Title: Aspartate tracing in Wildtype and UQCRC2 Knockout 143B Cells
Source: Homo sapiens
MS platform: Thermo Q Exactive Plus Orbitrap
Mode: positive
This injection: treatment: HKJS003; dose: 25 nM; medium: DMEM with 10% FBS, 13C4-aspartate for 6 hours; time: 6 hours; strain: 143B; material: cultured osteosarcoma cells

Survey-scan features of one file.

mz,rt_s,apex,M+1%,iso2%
367.157,526,6.0e5,-,-
166.062,526,5.4e5,-,-
184.073,527,8.3e8,5,1
86.097,527,4.5e6,6,-
98.984,527,3.5e6,-,-
550.204,527,2.5e6,19,-
513.139,527,3.5e5,-,-
216.063,527,2.9e5,-,-
428.107,527,2.6e5,-,-
367.139,528,9.8e7,11,2
125.000,528,6.1e6,3,-
578.226,528,3.6e5,-,-
184.065,530,6.1e6,-,-
185.070,530,2.9e6,6,-
184.062,530,2.7e6,-,-
104.107,530,2.2e6,-,-
184.101,530,8.0e5,-,-
339.107,530,5.6e5,-,-
140.011,530,3.0e5,-,-
98.984,531,3.6e6,-,-
184.057,531,1.6e6,-,-
184.087,531,1.3e6,-,-
184.091,531,1.2e6,-,-
133.060,531,6.2e5,-,-
378.123,531,3.9e5,-,-
151.070,533,1.7e6,-,-
106.050,533,7.6e5,-,-
184.105,533,2.7e5,-,-
427.105,534,2.1e6,-,-
395.160,534,1.8e6,15,-
184.089,534,1.2e6,-,-
389.121,534,6.5e5,-,-
184.055,536,8.3e5,-,-
148.067,536,3.7e5,-,-
184.043,536,2.9e5,-,-
84.045,537,1.4e7,5,4
102.055,537,4.6e6,7,-
159.076,537,4.1e6,-,-
86.097,537,2.7e6,-,-
148.060,538,6.0e7,6,1
130.050,538,2.4e7,6,1
156.077,538,2.9e6,-,-
133.060,538,7.0e5,-,-
262.050,540,4.9e6,3,5
206.055,540,2.0e6,8,-
100.112,540,1.5e6,-,-
222.029,540,6.5e5,-,-
176.103,541,4.8e6,8,-
113.071,541,5.8e5,-,-
149.064,543,3.3e6,-,-
88.076,544,7.6e6,-,-
74.097,544,7.3e6,-,-
159.076,544,5.5e6,7,-
134.045,544,1.8e6,7,-
115.087,544,2.8e5,-,-
198.085,544,2.6e5,-,-
110.071,546,1.6e6,-,-
428.036,546,6.4e5,12,-
162.076,546,4.7e5,-,-
144.065,546,2.8e5,-,-
116.071,546,2.6e5,-,-
156.077,547,3.7e6,-,-
171.149,548,7.2e6,-,-
89.079,548,3.4e5,-,-
147.076,550,3.1e6,-,-
134.045,550,2.5e6,5,3
138.058,550,1.1e6,-,-
88.040,550,6.7e5,-,-
91.050,550,3.2e5,-,-
116.034,550,3.0e5,-,-
215.153,551,9.6e5,-,-
157.080,551,4.6e5,-,-
212.043,556,7.5e6,5,1
138.055,556,5.8e5,-,-
423.078,556,3.8e5,-,-
395.108,556,2.6e5,-,-
216.014,557,2.9e5,-,-
74.097,559,7.6e6,-,-
608.088,559,1.0e6,24,9
204.086,559,9.0e5,10,-
245.113,560,9.4e5,13,-
74.097,561,7.1e6,-,-
98.984,561,1.5e6,-,-
276.118,566,3.2e5,13,-
277.139,569,1.2e6,13,-
231.097,570,3.6e5,12,-
88.076,572,7.2e6,-,-
129.139,572,2.6e5,-,-
146.165,573,1.1e6,7,-
123.040,573,7.0e5,5,16
234.077,573,4.6e5,8,-
250.051,573,3.1e5,-,-
232.140,575,2.6e5,-,-
74.097,576,7.5e6,-,-
215.154,576,7.3e5,-,-
119.086,579,4.6e5,-,-
88.076,580,8.0e6,-,-
171.149,580,7.3e6,-,-
149.023,580,1.4e6,-,-
113.107,580,1.4e6,-,-
